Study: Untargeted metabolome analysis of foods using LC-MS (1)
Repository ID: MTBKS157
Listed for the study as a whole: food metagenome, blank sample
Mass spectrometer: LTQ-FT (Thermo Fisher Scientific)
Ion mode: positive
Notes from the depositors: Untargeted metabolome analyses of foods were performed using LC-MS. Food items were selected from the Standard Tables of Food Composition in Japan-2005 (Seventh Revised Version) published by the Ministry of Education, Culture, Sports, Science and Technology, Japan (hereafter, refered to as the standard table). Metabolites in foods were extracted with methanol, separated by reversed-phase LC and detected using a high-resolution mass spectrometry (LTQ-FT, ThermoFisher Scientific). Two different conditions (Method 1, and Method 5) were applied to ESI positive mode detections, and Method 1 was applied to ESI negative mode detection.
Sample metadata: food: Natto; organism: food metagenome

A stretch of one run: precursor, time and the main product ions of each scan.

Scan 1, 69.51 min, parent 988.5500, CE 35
443.3301	21
459.9227	51
477.3706	14
573.5739	19
575.1086	21
594.4856	39
597.9270	19
600.4053	100
612.6418	56
625.3939	53
639.2897	18
650.5911	16
653.2765	59
707.2502	32
708.8547	20
726.4448	17
744.4001	26
759.6463	70
763.1954	66
784.0997	14
793.7628	19
806.3556	25
831.4342	33
839.2743	43
842.6573	48
870.6248	20
873.2981	39
876.3832	85
879.0430	44
881.7029	16
897.6285	24
915.5458	30
947.5363	31
952.4921	14
957.0425	13
970.2688	30

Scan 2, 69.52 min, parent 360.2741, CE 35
341.0348	2
342.2680	100

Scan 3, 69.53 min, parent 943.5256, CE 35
349.3245	17
351.2349	15
511.9623	41
528.0373	28
570.4796	20
582.3483	29
590.6716	23
599.3050	76
667.8916	42
670.6685	11
728.5063	31
729.5781	19
731.6266	24
738.9250	21
740.1786	10
745.1954	15
754.9588	12
778.5239	26
784.2770	10
797.4662	25
810.1711	10
811.6782	17
852.6453	100
853.6370	14
867.5650	25
870.9754	63
871.7283	14
874.8115	21
877.1026	31
886.2922	15
903.5136	35
920.6713	27
924.9968	15
925.7585	30
927.8238	31
928.6834	15

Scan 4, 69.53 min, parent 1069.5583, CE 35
525.4740	11
663.6134	17
669.5037	19
671.3695	22
695.3032	20
786.6322	26
823.8907	12
872.3076	8
899.1022	8
909.5931	24
911.7241	42
941.3613	16
943.6201	13
954.1986	12
957.2848	23
958.5029	27
961.0900	23
964.4479	65
973.3315	13
979.4863	46
982.3367	11
1009.7056	8
1011.3389	8
1025.7258	21
1049.7202	6
1053.1649	100

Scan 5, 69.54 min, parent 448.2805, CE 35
156.1145	18
257.1242	3
265.1312	7
285.1257	4
303.2144	63
313.1528	25
331.0814	100
429.2499	5
430.2421	9

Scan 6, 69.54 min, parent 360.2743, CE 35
342.2493	100

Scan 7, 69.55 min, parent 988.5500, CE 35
343.0330	18
389.0866	27
441.3413	22
539.4479	20
588.9470	36
603.9449	20
693.8402	15
695.5228	40
710.6019	16
736.5059	16
744.4104	21
757.5298	23
767.5115	19
776.5343	29
779.1202	38
800.1221	28
808.6697	18
813.5050	15
850.7515	72
857.7153	30
862.6569	27
869.1334	17
881.9312	45
888.6232	44
891.1390	19
900.7640	20
906.5060	37
908.5275	44
934.6827	38
947.8499	19
952.2960	100
956.9257	17
966.5520	21
967.5432	26
969.6082	68
971.5303	26

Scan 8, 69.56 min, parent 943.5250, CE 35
397.6942	12
593.4291	13
596.5052	21
599.2114	23
708.0912	33
757.6517	13
824.6557	37
830.6174	12
853.5236	27
910.5011	100
926.6284	9

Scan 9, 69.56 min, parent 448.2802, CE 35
156.0916	25
265.1967	8
285.2441	3
303.2199	84
313.2350	41
317.2205	2
331.2110	100
429.2879	4
430.3549	15

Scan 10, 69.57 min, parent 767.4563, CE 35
254.2755	18
371.0381	72
391.0638	10
441.2042	51
500.3500	43
581.3707	57
594.0484	80
602.6224	100
617.0845	27
636.2952	8
662.8135	99
678.3734	39
690.4638	68
710.9057	57
714.6562	36
720.5325	30
721.2354	25
726.5927	93
734.6330	47
746.3630	29
749.1066	73
751.0959	11
754.4738	74
755.6284	15

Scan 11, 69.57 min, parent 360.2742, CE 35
342.2346	100
343.1773	3

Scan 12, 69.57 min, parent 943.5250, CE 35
320.8101	56
455.1483	28
491.2014	83
579.3750	10
584.6492	33
599.5382	19
738.4575	49
783.1719	16
882.3708	58
926.5638	14
927.1931	100
928.0634	55

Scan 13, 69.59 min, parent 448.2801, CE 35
156.0609	21
265.1026	7
285.1590	3
303.1132	69
313.2404	34
317.0636	2
331.1696	100
349.2175	3
402.2983	3
429.6934	2
430.3067	9

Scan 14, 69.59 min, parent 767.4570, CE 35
392.2720	11
409.2505	16
423.3416	20
501.5080	15
503.2347	30
531.3020	16
582.4755	18
595.4647	64
602.1702	16
617.6113	17
627.4347	15
637.7563	21
648.0854	23
654.8398	9
655.5621	29
662.9539	77
671.4792	24
684.3444	13
697.7797	57
707.3510	67
718.9501	50
728.8950	55
731.7716	25
732.6077	14
734.6629	70
738.5204	36
739.8674	86
746.6627	22
749.2272	100
758.2723	16

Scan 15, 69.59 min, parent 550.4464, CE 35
316.2540	3
472.5721	16
532.5098	100
533.5490	5

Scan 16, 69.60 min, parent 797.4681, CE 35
231.1410	17
337.8626	4
365.4045	4
392.0874	23
424.7319	36
440.7707	20
441.3729	46
442.3210	43
443.3721	34
462.1343	4
539.4175	11
558.2953	6
581.6470	4
583.6653	20
599.5894	47
600.4681	100
601.4426	93
611.2668	9
616.2379	10
618.3405	24
619.2474	19
635.3096	9
636.8637	6
639.4380	6
666.6765	7
668.6627	7
672.0469	31
687.9166	9
711.4653	5
737.6359	15
748.9557	11
754.7546	12
759.0143	15
760.8676	9
772.1282	34
781.8630	24

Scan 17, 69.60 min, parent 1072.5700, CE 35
689.3270	9
761.3680	10
804.4554	17
828.6187	56
849.9189	43
909.7897	11
934.6688	100
966.1985	14
973.0612	41

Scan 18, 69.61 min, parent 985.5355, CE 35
476.8940	25
492.3936	13
515.5928	10
533.3761	36
547.5829	10
568.8387	15
599.3015	88
603.4539	19
620.1584	47
628.3072	25
643.9753	23
712.1414	35
724.0985	46
737.3674	19
768.8397	12
797.5045	19
808.7457	17
815.1346	32
849.2285	100
888.4445	10
910.0530	15
942.6599	54
947.8666	60
959.2549	79
967.5363	78

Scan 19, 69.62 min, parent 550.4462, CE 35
316.3732	2
358.3552	3
454.4177	13
472.5012	13
532.5561	100
533.4536	7

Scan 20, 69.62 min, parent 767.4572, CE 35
467.1332	10
492.3601	19
507.4645	29
524.0670	29
585.6282	17
602.2676	42
608.8221	41
616.8914	9
653.2443	18
663.3171	100
677.5248	30
678.2952	13
679.2649	76
694.1705	75
704.6633	85
718.4789	60
719.9631	58
734.9380	77
737.7813	33
739.4221	18
749.3030	48

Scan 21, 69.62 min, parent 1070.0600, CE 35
489.3414	5
514.2487	12
607.6179	6
615.3218	39
656.6586	6
691.9493	6
725.0081	21
770.3346	33
785.6262	24
799.6337	4
807.3514	4
822.5956	9
836.8148	31
841.8713	20
853.5731	44
876.7524	13
902.3700	11
922.8910	22
923.4993	23
953.1003	26
998.8724	5
1015.1619	72
1023.5771	22
1025.9047	19
1051.6832	100
1052.4565	11

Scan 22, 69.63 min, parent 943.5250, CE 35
345.1957	8
356.2130	14
424.6780	15
441.2161	9
533.3892	29
616.0743	20
619.0590	16
693.7504	17
740.4398	6
760.0253	42
778.4912	35
828.4257	21
862.4162	70
863.0765	16
869.3018	15
885.8712	46
895.8502	19
899.8138	46
901.5910	19
914.8235	20
932.8835	100

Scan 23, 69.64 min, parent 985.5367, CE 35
333.0100	14
405.4830	18
411.0079	10
423.3867	29
441.1969	23
533.3379	38
545.6468	7
599.2792	5
629.0571	17
690.7177	14
691.4214	25
706.0854	12
708.1862	21
725.0713	100
773.0079	10
797.2927	7
802.9760	22
805.1008	40
813.7598	5
816.5037	37
852.6252	11
863.6125	33
950.5516	24
966.6693	62

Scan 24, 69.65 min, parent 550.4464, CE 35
316.2531	2
358.4447	3
454.5314	11
532.5209	100
533.5527	7

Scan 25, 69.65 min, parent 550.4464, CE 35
454.4641	7
532.5265	100
533.5124	39

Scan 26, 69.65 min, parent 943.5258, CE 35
499.8475	13
515.1447	22
517.2990	20
542.9489	16
586.7818	30
598.2849	6
600.3298	13
601.9588	25
636.4599	49
696.4835	65
698.1502	8
703.1292	9
807.5090	16
813.5379	8
814.3464	9
832.6719	34
845.7835	9
846.8713	29
862.6241	7
865.4969	15
868.1928	78
873.6216	13
900.8820	7
901.5303	30
904.9616	17
907.5890	7
912.8035	100
926.4798	32

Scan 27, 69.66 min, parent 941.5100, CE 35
300.8851	12
344.2689	9
433.1970	20
444.5081	29
508.4219	8
544.3158	24
548.1150	9
579.5175	12
599.7567	12
610.3011	17
649.6766	6
669.4615	7
706.6837	12
719.1360	14
725.2228	21
746.4371	8
768.0479	13
782.5374	46
792.8201	10
803.6026	23
826.2545	20
835.5339	25
842.7312	14
852.6057	9
858.4564	26
877.4330	16
882.3600	14
891.3770	11
897.5512	9
898.4180	26
911.8504	10
914.0782	7
919.7599	32
923.1440	100
924.7165	9
926.6478	16

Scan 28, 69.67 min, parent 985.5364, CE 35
347.1809	50
405.6541	21
423.3995	16
441.5243	54
541.4797	11
552.6683	15
556.3303	19
557.1323	23
593.6688	13
599.3650	85
600.0536	17
616.6085	22
640.0983	13
688.6529	54
722.3446	10
753.3211	31
757.4804	22
797.2627	16
814.6300	15
822.9811	17
823.5927	21
835.5840	30
847.2499	54
879.6107	38
895.6051	14
898.9883	28
919.2908	19
920.5155	18
928.7115	84
931.0791	35
940.5729	11
961.4924	24
966.0085	26
967.1370	74
967.7864	27
972.5132	100

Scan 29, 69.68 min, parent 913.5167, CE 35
558.3191	19
564.5179	11
676.6924	16
710.6593	6
766.4792	25
768.6339	20
780.4008	9
792.5837	35
797.6371	19
802.6584	59
806.9022	49
810.6523	11
832.4473	40
841.7981	100
855.2574	17
861.3389	14
862.8630	5
884.5776	20
896.9579	46

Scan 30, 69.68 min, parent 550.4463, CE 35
316.3529	2
358.4291	2
454.4727	11
472.5490	12
473.5577	6
532.5484	100
533.5609	48
